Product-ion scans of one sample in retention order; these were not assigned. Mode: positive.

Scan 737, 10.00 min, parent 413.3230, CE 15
> 33 %: 413.3225 | ≤ 8 %: 122.1581, 126.9877, 130.0457, 145.0706, 155.8377, 156.1052, 158.9179, 183.1005, 187.1357, 228.2844, 247.2912, 248.0464, 251.0228, 252.0269, 257.9238, 263.8974, 304.0413, 305.3154, 311.2790, 320.2654, 324.2043, 325.0666, 329.2251, 334.7453, 344.1710, 355.2421, 355.3687, 356.6737, 357.4243, 372.8149, 373.1727, 383.9958, 399.9344, 400.3369, 409.1308

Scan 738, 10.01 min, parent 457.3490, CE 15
> 33 %: 457.3502 | 8–33 %: 158.9785, 184.8881, 407.4583 | ≤ 8 %: 139.0914, 159.9789, 162.0202, 171.0889, 178.8414, 183.0590, 224.0348, 243.0603, 255.0536, 293.8653, 296.2585, 297.0622, 298.3434, 310.0614, 324.6923, 337.8811, 340.3377, 344.8175, 348.8205, 358.8493, 369.2982, 390.0899, 401.1109, 403.2046, 414.2148, 421.8828, 423.9323, 437.5170, 449.9794, 455.3962

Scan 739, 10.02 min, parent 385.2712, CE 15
> 33 %: 135.1157, 184.8921, 200.8664, 240.2309, 270.1479, 313.8794, 318.0056, 326.8350, 326.9198, 361.1960

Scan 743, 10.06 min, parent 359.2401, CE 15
> 33 %: 359.2383 | 8–33 %: 185.0540, 222.1569, 259.3266, 278.1400, 281.1811 | ≤ 8 %: 133.0644, 134.0958, 149.0982, 172.0368, 186.0609, 188.0365, 193.8103, 224.0288, 227.2751, 243.0995, 269.7014, 301.1671, 302.1332, 306.2008, 308.0484, 315.0821, 319.6921, 331.2186, 332.9634, 334.8253, 336.8740

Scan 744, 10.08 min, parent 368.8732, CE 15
> 33 %: 188.1915, 189.1142, 191.9746, 200.2240, 250.1812, 252.1137, 256.1999, 259.2445, 281.8078, 301.1269, 312.2087, 324.1628, 326.2182

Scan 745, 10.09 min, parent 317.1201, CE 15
> 33 %: 199.0955, 317.1222 | 8–33 %: 149.0822, 184.8827, 192.1513, 217.1373, 220.1000, 240.0214, 243.0894, 258.1842, 261.1172, 262.1035, 278.1162, 294.2138

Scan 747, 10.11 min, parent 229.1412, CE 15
> 33 %: 101.9627, 104.0517, 113.8826, 115.8835, 119.0441, 128.8293, 130.0788, 132.0793, 136.0675, 144.1293, 148.0879, 149.0785, 149.0836, 149.1353, 157.0636, 160.0866, 163.0873, 166.8432, 168.0671, 171.0817, 172.0962, 172.9712, 181.9283, 184.0860, 185.1943, 185.8071, 187.0997, 198.1085, 203.9374, 205.9092, 212.2416, 213.1016, 213.1119, 214.1044, 215.2672, 223.8133

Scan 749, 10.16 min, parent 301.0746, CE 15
> 33 %: 120.0827, 135.0892, 144.0779, 189.1555, 240.2295, 241.2291, 247.1367, 248.1380, 275.1083, 282.2976, 285.7568 | 8–33 %: 155.0660

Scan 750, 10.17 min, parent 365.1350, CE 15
> 33 %: 163.0344, 201.0469, 325.1719, 365.1342

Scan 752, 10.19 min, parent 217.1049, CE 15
> 33 %: 105.0697, 106.9118, 107.1365, 108.0833, 110.0807, 111.1402, 116.9501, 121.0826, 128.0590, 128.0663, 134.0837, 146.1467, 147.9334, 152.8681, 156.1720, 158.0064, 162.0687, 164.1326, 200.1202, 203.1171, 203.1358 | 8–33 %: 107.9864, 115.0540, 121.8591, 129.0679, 133.8894, 141.9082, 145.0750, 151.0392, 152.1401, 161.1075, 167.8749, 171.0816, 175.1042, 176.2293, 201.1403

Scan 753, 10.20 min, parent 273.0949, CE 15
> 33 %: 117.8659, 158.9756, 158.9825 | 8–33 %: 128.0619, 129.0699, 135.0807, 147.0672, 153.0855, 159.9846, 160.9709, 177.0775, 183.0947, 184.9519, 186.0936, 188.1443, 192.1161, 193.0047, 196.1112, 199.1448, 200.9148, 201.0482, 203.0795, 215.1648, 228.1523, 231.1476, 234.0668, 241.9635, 244.1160, 265.2037

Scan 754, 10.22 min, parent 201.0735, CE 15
> 33 %: 135.0817, 135.0927, 136.0622, 144.0738, 146.0715, 158.0939, 162.1022, 162.1091, 163.1135, 170.0940, 170.1011, 173.1048, 188.1106

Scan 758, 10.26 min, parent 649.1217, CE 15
> 33 %: 101.9958, 106.9503, 166.9511, 174.0041, 216.9231, 226.9527, 316.8981, 342.8329, 360.3178, 513.3952, 519.3273, 523.5780, 525.4079, 543.9672, 557.4830, 559.0182, 574.4022, 580.7670, 649.1147 | 8–33 %: 122.9250, 129.9281, 160.9008, 237.2406, 244.9218, 258.0625, 310.7885, 311.1284, 338.0190, 366.7898, 393.1306, 425.2866, 461.8420, 466.3843, 528.8152, 625.7031, 638.6389

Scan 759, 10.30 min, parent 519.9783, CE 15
> 33 %: 112.8958, 162.9003, 205.9332, 212.9056, 228.2026, 241.9424, 281.0487, 291.2299, 311.0781, 318.9192, 349.0439, 354.1510, 377.1848, 429.0775, 479.3057, 501.3973, 513.4785 | 8–33 %: 166.9701, 232.8094, 270.3131, 292.8133

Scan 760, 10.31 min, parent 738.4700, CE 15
> 33 %: 112.8935, 216.9278, 427.7294, 438.8295, 594.1532, 671.1779, 681.4207, 707.2823 | 8–33 %: 162.8436, 214.9682, 216.8378, 263.0913, 284.8488, 322.8479, 328.8905, 381.7464, 400.8860, 420.8230, 423.1111, 515.7594, 516.7919, 536.7319, 546.7509, 627.7695, 658.3638, 701.2508, 703.4551

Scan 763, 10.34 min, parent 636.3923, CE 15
> 33 %: 636.3924 | 8–33 %: 137.1275, 211.9300 | ≤ 8 %: 110.0713, 224.0224, 264.7400, 283.2607, 299.9659, 332.9996, 348.1635, 370.6720, 409.0501, 413.4271, 414.2592, 443.2816, 453.5298, 454.3489, 455.1087, 457.6794, 463.3166, 466.3019, 472.0321, 478.1736, 496.8553, 506.3227, 516.3896, 533.3781, 540.1115, 548.0157, 550.8358, 591.1685, 600.0491, 605.3128, 606.3890, 611.1394, 614.1945

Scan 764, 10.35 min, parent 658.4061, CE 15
> 33 %: 122.9271, 218.8305, 318.7796, 325.3621, 328.8522, 384.7585, 398.9454, 414.0501, 487.1268, 531.3260, 539.5285, 546.0486, 582.1947, 608.6771, 614.1958, 620.6255, 623.4365, 650.1018 | 8–33 %: 227.7827, 323.9975

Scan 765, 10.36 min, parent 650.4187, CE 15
> 33 %: 113.0398, 176.9918, 219.1790, 226.9525, 242.9326, 256.9705, 297.8075, 306.7436, 334.7489, 378.8969, 406.3964, 505.7371, 584.3729, 603.1578, 606.2015, 607.3954, 615.7296, 632.6032 | 8–33 %: 106.9705, 161.8583, 174.9366, 212.9943, 262.9916, 313.8291, 313.8597, 316.8008, 320.8590, 386.4099, 403.9330, 414.0511, 446.7228, 451.7514, 495.3268, 608.8409, 615.7567, 638.5242

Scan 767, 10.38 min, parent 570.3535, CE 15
> 33 %: 103.8708, 176.1066, 264.7298, 342.3470, 344.3580, 346.1042, 396.9321, 414.1630, 435.3066, 456.8667, 465.5070, 468.9558, 498.7873, 533.4874, 533.8936, 540.3552, 543.6636, 547.3712, 559.0233, 570.3521 | 8–33 %: 112.8969, 215.1315, 262.0042, 343.9474, 370.2595, 373.1669, 387.2302, 391.2312, 427.3364, 441.9332, 445.3083, 497.4607, 501.5746, 515.8614, 551.4883, 563.1434

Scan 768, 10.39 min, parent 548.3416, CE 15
> 33 %: 548.3391 | 8–33 %: 123.9415, 124.9786, 158.9664, 218.8372, 220.1328, 245.7673, 284.8918, 287.1453, 323.1906, 372.2639, 393.3837, 447.3345, 450.3201, 476.1654, 518.3383, 524.3713, 537.0565 | ≤ 8 %: 124.9200, 144.9231, 226.9497, 259.9177, 260.8982, 276.9880, 277.0949, 281.7209, 300.3757, 301.1973, 322.1910, 329.9088, 368.1063, 371.2945, 411.4438, 448.7202, 448.7990, 485.5301

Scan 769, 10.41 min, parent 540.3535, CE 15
> 33 %: 540.3550 | 8–33 %: 184.8890, 241.1800, 268.8468, 358.7823, 501.4462, 513.3948, 520.9576 | ≤ 8 %: 200.8652, 258.3051, 269.9633, 279.8373, 372.8228, 460.7415, 467.0713, 485.3770, 514.2860, 523.8561, 538.3309

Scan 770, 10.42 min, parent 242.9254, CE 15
> 33 %: 120.0776, 123.0778, 124.0875, 146.0964, 148.0871, 148.1147, 149.1145, 154.0666, 159.0874, 160.0732, 171.0442, 171.0663, 171.1044, 183.0944, 185.1078, 195.1115, 202.1336, 203.1517, 215.1355, 222.0351, 225.1092

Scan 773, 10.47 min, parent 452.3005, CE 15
> 33 %: 114.0645, 134.1038, 140.0683, 223.0086, 301.1357, 339.7012, 340.9772, 358.2317, 379.1028, 387.2393, 410.7187, 413.2606, 413.2713, 434.1470, 452.3004 | 8–33 %: 114.8935, 164.2046, 172.9593, 202.0565, 210.0539, 260.0093, 281.0473, 295.9218, 315.7760, 318.8584, 319.2291, 344.1093, 360.9108, 388.2447, 419.3902, 428.2445, 433.7208, 435.9587

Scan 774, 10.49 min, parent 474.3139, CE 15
> 33 %: 110.9176, 200.8620, 200.9354, 289.9045, 380.2838, 419.8106, 435.2860, 445.0821 | 8–33 %: 294.0852, 328.0956, 351.2465, 372.4232, 438.1775

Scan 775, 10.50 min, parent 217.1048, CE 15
> 33 %: 109.0784, 116.0482, 120.0823, 123.0935, 130.0321, 143.0563, 145.0889, 147.0595, 149.0807, 160.1106, 161.1083, 163.0885, 174.1249, 185.1019, 197.0878, 205.0934, 217.1041

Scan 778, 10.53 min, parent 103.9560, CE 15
> 33 %: 103.0881

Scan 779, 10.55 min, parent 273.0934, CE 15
> 33 %: 158.9750, 158.9798, 162.0249, 198.1926, 203.0850, 238.7335 | 8–33 %: 119.0851, 124.0081, 138.9297, 160.0910, 160.9729, 162.0918, 193.1837, 243.1919, 258.2220, 273.0913

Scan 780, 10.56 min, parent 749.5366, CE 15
> 33 %: 122.9268, 150.9170, 200.8634, 216.8406, 226.9558, 258.8972, 271.8481, 328.8523, 332.0184, 362.9231, 394.0054, 410.8363, 481.1974, 504.8188, 548.4221, 577.4539, 628.1017, 690.1074, 739.8848, 749.5364 | 8–33 %: 120.0034, 122.9232, 232.8100, 276.9158, 304.3002, 326.6586, 479.8202, 508.1257, 513.8893, 528.9639, 532.6816, 580.7728, 599.9421, 655.0776, 668.5848, 706.4917

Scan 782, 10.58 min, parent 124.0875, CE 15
> 33 %: 107.0610, 120.0287, 124.0863, 124.0905

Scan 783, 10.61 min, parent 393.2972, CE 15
> 33 %: 393.2946 | 8–33 %: 195.9994, 208.9785, 258.9795, 260.0356, 284.7156

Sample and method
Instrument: Waters SYNAPT G2-S
